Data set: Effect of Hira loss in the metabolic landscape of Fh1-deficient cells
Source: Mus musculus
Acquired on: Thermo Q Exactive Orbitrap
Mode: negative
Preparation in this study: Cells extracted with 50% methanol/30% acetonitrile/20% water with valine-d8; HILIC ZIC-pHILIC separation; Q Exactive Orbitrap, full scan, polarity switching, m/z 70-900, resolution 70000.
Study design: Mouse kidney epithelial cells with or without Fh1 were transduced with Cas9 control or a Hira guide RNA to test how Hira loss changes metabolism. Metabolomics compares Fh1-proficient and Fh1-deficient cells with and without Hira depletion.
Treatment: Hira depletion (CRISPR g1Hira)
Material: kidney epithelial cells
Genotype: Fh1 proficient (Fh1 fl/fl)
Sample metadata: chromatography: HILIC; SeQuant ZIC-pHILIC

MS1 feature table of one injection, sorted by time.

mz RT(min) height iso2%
197.958 7.32 3.0e5 -
199.954 7.32 1.4e5 -
128.892 7.32 9.6e4 -
164.039 7.32 8.5e4 -
278.938 7.32 8.2e4 -
346.892 7.34 1.6e5 -
130.889 7.34 1.1e5 -
92.928 7.38 1.1e6 -
259.921 7.41 8.8e4 -
132.868 7.45 7.5e5 -
129.039 7.47 4.9e5 -
129.038 7.51 6.7e5 4
129.027 7.51 1.4e5 -
96.974 7.53 1.2e5 -
267.036 7.53 8.9e4 -
133.014 7.55 9.2e4 -
206.072 7.57 1.8e5 -
217.058 7.57 1.4e5 -
136.033 7.57 1.1e5 -
207.068 7.59 6.0e5 -
363.024 7.59 2.5e5 -
371.137 7.59 1.9e5 -
287.043 7.59 1.2e5 -
133.047 7.59 1.1e5 -
83.025 7.59 1.1e5 -
153.031 7.63 1.3e5 -
106.041 7.65 2.2e5 -
199.020 7.65 1.3e5 -
96.966 7.65 1.2e5 -
133.014 7.65 1.0e5 -
217.038 7.67 2.0e5 -
217.040 7.67 1.9e5 -
75.009 7.69 9.2e5 -
99.970 7.71 1.1e5 -
112.999 7.74 2.2e5 -
215.010 7.74 2.1e5 -
85.004 7.74 1.3e5 -
165.009 7.76 4.9e5 -
129.028 7.76 2.3e5 -
187.098 7.76 1.8e5 -
133.057 7.76 1.8e5 -
74.940 7.76 1.4e5 -
154.051 7.76 1.2e5 -
128.031 7.76 1.2e5 -
356.984 7.76 1.2e5 -
212.093 7.76 8.4e4 -
303.980 7.78 2.4e5 -
133.047 7.78 2.0e5 -
171.026 7.78 1.5e5 -
354.987 7.78 1.3e5 -
147.049 7.78 9.6e4 -
462.990 7.78 9.2e4 -
329.483 7.78 9.0e4 -
88.004 7.80 1.1e6 -
286.881 7.80 1.2e5 -
198.097 7.80 8.5e4 -
144.067 7.82 6.7e5 -
144.030 7.82 3.1e5 -
172.062 7.82 2.5e5 -
143.048 7.82 2.4e5 -
299.986 7.82 1.2e5 -
409.987 7.82 1.2e5 -
211.109 7.82 9.7e4 -
182.046 7.82 9.0e4 -
152.117 7.82 8.4e4 -
132.049 7.84 1.1e6 -
102.020 7.84 1.1e6 -
115.004 7.84 1.0e6 -
195.976 7.84 7.8e5 -
140.976 7.84 7.8e5 -
142.973 7.84 7.1e5 -
193.979 7.84 6.4e5 -
72.943 7.84 5.5e5 -
70.946 7.84 4.7e5 -
87.973 7.84 4.6e5 -
145.051 7.84 4.6e5 -
169.029 7.84 4.4e5 -
301.983 7.84 4.1e5 -
197.973 7.84 3.8e5 -
144.970 7.84 3.7e5 -
197.023 7.84 3.4e5 -
89.970 7.84 3.0e5 -
248.980 7.84 2.9e5 -
246.983 7.84 2.1e5 -
250.977 7.84 1.9e5 -
167.006 7.84 1.6e5 -
190.072 7.84 1.2e5 -
125.947 7.84 1.2e5 -
168.031 7.84 9.7e4 -
197.093 7.86 6.1e5 -
132.030 7.86 4.1e5 -
178.051 7.86 3.6e5 -
164.012 7.86 3.5e5 -
206.083 7.86 3.3e5 -
218.104 7.86 3.0e5 -
198.078 7.86 2.2e5 -
135.057 7.86 2.0e5 -
167.046 7.86 1.5e5 -
195.078 7.86 1.5e5 -
166.009 7.86 1.4e5 -
156.031 7.86 1.3e5 -
176.057 7.86 1.3e5 -
134.049 7.86 1.0e5 -
253.942 7.86 9.0e4 -
236.929 7.86 8.7e4 -
142.051 7.88 9.9e5 -
130.051 7.88 9.3e5 -
152.036 7.88 4.5e5 -
140.036 7.88 4.0e5 -
112.986 7.88 2.2e5 -
311.913 7.88 1.7e5 -
170.046 7.88 1.2e5 -
257.925 7.88 9.8e4 -
283.069 7.88 9.7e4 -
105.017 7.88 9.5e4 -
179.047 7.88 9.5e4 -
284.050 7.90 1.1e6 -
232.925 7.90 9.7e5 -
162.041 7.90 8.4e5 -
129.056 7.90 7.8e5 -
144.067 7.90 7.2e5 -
174.947 7.90 6.6e5 -
175.073 7.90 6.2e5 -
132.947 7.90 5.9e5 -
170.083 7.90 4.2e5 -
287.912 7.90 4.0e5 -
141.020 7.90 2.8e5 -
232.094 7.90 2.4e5 -
139.985 7.90 2.4e5 -
306.013 7.90 2.3e5 -
173.082 7.90 2.2e5 -
336.899 7.90 2.2e5 -
233.925 7.90 2.0e5 -
155.035 7.90 1.9e5 -
362.027 7.90 1.7e5 -
123.020 7.90 1.6e5 -
241.095 7.90 1.3e5 -
134.054 7.90 1.1e5 -
151.052 7.90 1.0e5 -
376.119 7.90 1.0e5 -
220.083 7.90 9.7e4 -
201.114 7.90 9.1e4 -
146.082 7.90 9.0e4 -
244.986 7.90 8.3e4 -
165.041 7.92 1.1e6 -
417.181 7.92 1.0e6 39
209.935 7.92 9.4e5 42
363.024 7.92 7.3e5 -
290.089 7.92 4.9e5 -
111.020 7.92 4.6e5 -
362.104 7.92 4.3e5 -
136.863 7.92 4.2e5 -
246.047 7.92 3.5e5 -
306.077 7.92 3.4e5 -
181.062 7.92 2.9e5 -
110.025 7.92 2.8e5 -
268.902 7.92 2.8e5 -
304.017 7.92 2.7e5 -
152.872 7.92 2.7e5 -
259.130 7.92 2.4e5 -
212.929 7.92 2.3e5 -
457.146 7.92 2.3e5 -
219.052 7.92 2.1e5 -
188.093 7.92 2.1e5 -
233.078 7.92 2.0e5 -
313.041 7.92 1.9e5 -
217.060 7.92 1.8e5 -
154.869 7.92 1.8e5 -
199.098 7.92 1.7e5 -
168.067 7.92 1.3e5 -
252.066 7.92 1.3e5 -
239.004 7.92 1.2e5 -
158.054 7.92 1.1e5 -
328.169 7.92 1.0e5 -
172.098 7.92 1.0e5 -
517.101 7.92 1.0e5 -
459.143 7.92 1.0e5 -
260.130 7.92 9.9e4 -
99.021 7.92 9.4e4 -
126.056 7.92 8.9e4 -
293.177 7.94 6.7e5 -
181.029 7.94 5.1e5 -
73.029 7.94 4.8e5 -
311.114 7.94 3.7e5 -
370.141 7.94 3.0e5 -
178.844 7.94 2.5e5 -
329.153 7.94 2.5e5 -
226.109 7.94 2.4e5 -
130.957 7.94 2.4e5 -
191.056 7.94 2.2e5 -
135.895 7.94 2.2e5 -
113.061 7.94 1.9e5 -
261.056 7.94 1.6e5 -
239.112 7.94 1.5e5 -
227.202 7.94 1.5e5 -
125.036 7.94 1.4e5 -
257.067 7.94 1.3e5 -
307.167 7.94 1.2e5 -
271.083 7.94 1.2e5 -
186.078 7.94 1.1e5 -
127.026 7.94 1.1e5 -
223.029 7.94 1.1e5 -
128.072 7.94 9.3e4 -
331.150 7.94 9.1e4 -
167.837 7.96 9.4e5 -
136.892 7.96 8.6e5 -
154.037 7.96 8.6e5 -
170.834 7.96 8.1e5 -
211.002 7.96 7.6e5 -
168.837 7.96 5.5e5 -
171.832 7.96 5.0e5 -
325.095 7.96 4.9e5 -
139.051 7.96 4.7e5 -
172.830 7.96 4.7e5 -
176.844 7.96 3.4e5 -
260.998 7.96 3.4e5 -
138.982 7.96 3.3e5 -
262.996 7.96 3.3e5 -
80.917 7.96 2.4e5 -
197.808 7.96 2.1e5 -
174.829 7.96 1.9e5 -
173.829 7.96 1.6e5 -
99.022 7.96 1.4e5 -
195.811 7.96 1.4e5 -
103.040 7.96 1.4e5 -
254.883 7.96 1.3e5 -
324.099 7.96 1.2e5 -
288.994 7.96 9.2e4 -
137.892 7.96 8.5e4 -
121.030 7.98 1.1e6 -
194.906 7.98 3.3e5 -
146.025 7.98 2.8e5 -
180.841 7.98 1.9e5 -
256.237 7.98 1.6e5 -
178.840 7.98 1.4e5 -
224.013 7.98 1.3e5 -
102.038 7.98 1.2e5 -
130.088 8.00 1.0e6 -
148.044 8.00 2.5e5 -
205.072 8.00 2.0e5 -
166.062 8.00 9.6e4 -
108.046 8.00 8.3e4 -
164.072 8.01 4.6e5 -
252.885 8.01 1.4e5 -
164.039 8.03 2.4e5 -
206.047 8.03 1.7e5 -
151.040 8.03 1.6e5 -
124.122 8.03 1.5e5 -
351.178 8.03 1.1e5 -
244.068 8.03 1.0e5 -
307.036 8.03 9.5e4 -
335.050 8.05 8.2e5 -
196.075 8.05 2.5e5 -
149.097 8.05 9.5e4 -
168.019 8.05 9.4e4 -
173.958 8.05 8.7e4 -
343.064 8.07 1.0e5 -
250.037 8.07 9.1e4 -
377.143 8.09 2.8e5 -
355.098 8.09 1.1e5 -
235.954 8.09 9.0e4 -
141.067 8.09 9.0e4 -
93.035 8.11 1.1e6 -
222.792 8.11 2.0e5 -
171.103 8.13 2.0e5 -
167.058 8.15 7.7e5 -
161.057 8.15 2.6e5 -
166.062 8.15 1.2e5 -
202.073 8.17 3.5e5 -
135.045 8.17 1.9e5 -
239.093 8.17 1.8e5 -
99.056 8.17 1.3e5 -
166.045 8.17 8.7e4 -
131.091 8.17 8.3e4 -
87.045 8.19 1.1e6 -
168.050 8.19 6.5e5 -
397.117 8.19 1.0e5 -
289.105 8.19 8.4e4 -
125.900 8.21 2.1e5 -
167.054 8.21 1.1e5 -
248.055 8.23 1.1e6 -
248.974 8.23 7.3e5 -
196.065 8.23 4.4e5 -
217.037 8.23 3.9e5 -
180.067 8.23 3.7e5 -
275.055 8.23 3.4e5 -
215.022 8.23 3.2e5 -
199.171 8.23 3.2e5 -
135.971 8.23 2.3e5 -
323.080 8.23 1.9e5 -
215.042 8.23 1.9e5 -
79.956 8.23 1.3e5 -
215.047 8.23 1.2e5 -
174.829 8.23 1.1e5 -
217.019 8.23 9.3e4 -
368.125 8.25 3.9e5 -
224.791 8.25 1.5e5 -
171.020 8.25 9.7e4 -
71.014 8.27 7.5e5 -
80.917 8.27 3.5e5 -
168.059 8.29 1.0e5 -
196.098 8.29 9.3e4 -
129.092 8.31 1.0e6 -
80.965 8.31 3.6e5 -
192.052 8.31 3.5e5 -
256.087 8.31 1.6e5 -
166.047 8.31 9.9e4 -
202.084 8.32 2.4e5 -
127.052 8.32 9.6e4 -
138.020 8.34 8.8e5 -
133.087 8.34 1.2e5 -
99.022 8.34 1.0e5 -
194.083 8.34 9.2e4 -
190.016 8.34 9.0e4 -
325.156 8.34 8.5e4 -
78.919 8.36 3.8e5 -
125.900 8.36 2.1e5 -
784.152 8.36 1.3e5 -
78.958 8.36 1.0e5 -
433.093 8.36 9.6e4 -
353.090 8.36 9.5e4 -
95.976 8.38 2.1e5 -
307.085 8.38 1.3e5 -
419.012 8.38 1.2e5 -
92.022 8.38 1.1e5 -
85.029 8.42 6.2e5 -
261.984 8.42 9.4e4 -
132.067 8.42 9.2e4 -
129.033 8.44 1.1e6 -
282.034 8.44 3.6e5 -
232.094 8.44 3.0e5 -
601.233 8.44 1.4e5 -
353.110 8.44 1.1e5 -
298.990 8.44 9.0e4 -
145.124 8.44 8.4e4 -
253.087 8.46 5.5e5 -
360.012 8.46 4.5e5 -
188.057 8.46 2.8e5 -
427.127 8.46 2.8e5 -
370.125 8.46 2.5e5 -
178.072 8.46 2.4e5 -
401.077 8.46 1.9e5 -
462.098 8.46 1.8e5 -
170.102 8.46 1.7e5 -
155.108 8.46 1.0e5 -
178.816 8.46 9.4e4 -
122.033 8.46 9.3e4 -
155.083 8.46 8.8e4 -
344.100 8.46 8.6e4 -
103.999 8.48 8.2e5 -
463.095 8.48 7.2e5 -
293.011 8.48 3.8e5 -
141.003 8.48 2.6e5 -
438.985 8.48 2.0e5 -
278.982 8.48 2.0e5 -
300.113 8.48 1.9e5 -
239.024 8.48 1.3e5 -
110.976 8.48 1.3e5 -
146.083 8.48 1.1e5 -
295.008 8.50 1.9e5 -
541.072 8.50 1.6e5 -
381.103 8.50 8.7e4 -
390.145 8.52 7.9e5 -
473.240 8.52 1.4e5 -
87.009 8.54 9.3e5 -
273.121 8.54 6.3e5 -
125.025 8.54 2.3e5 -
155.002 8.54 1.5e5 -
110.000 8.54 1.1e5 -
244.091 8.54 8.6e4 -
74.024 8.56 3.1e5 -
326.146 8.56 1.4e5 -
271.083 8.56 1.0e5 -
137.987 8.56 9.6e4 -
117.056 8.56 8.9e4 -
358.136 8.56 8.4e4 -
222.062 8.57 2.9e5 -
96.009 8.57 1.5e5 -
125.097 8.57 1.4e5 -
157.087 8.59 2.4e5 -
362.009 8.59 2.1e5 -
255.088 8.59 1.4e5 -
205.160 8.59 1.3e5 -
184.109 8.59 1.1e5 -
247.138 8.59 1.0e5 -
93.001 8.59 9.9e4 -
136.992 8.61 8.7e5 -
129.033 8.61 7.3e5 -
118.046 8.61 4.3e5 -
118.055 8.61 3.8e5 -
118.045 8.61 1.7e5 -
212.054 8.61 1.6e5 -
461.161 8.61 1.5e5 -
243.056 8.61 1.4e5 -
173.082 8.61 1.3e5 -
118.017 8.61 1.2e5 -
383.117 8.61 9.6e4 -
74.025 8.63 7.6e5 -
244.120 8.63 3.2e5 -
330.123 8.63 1.9e5 -
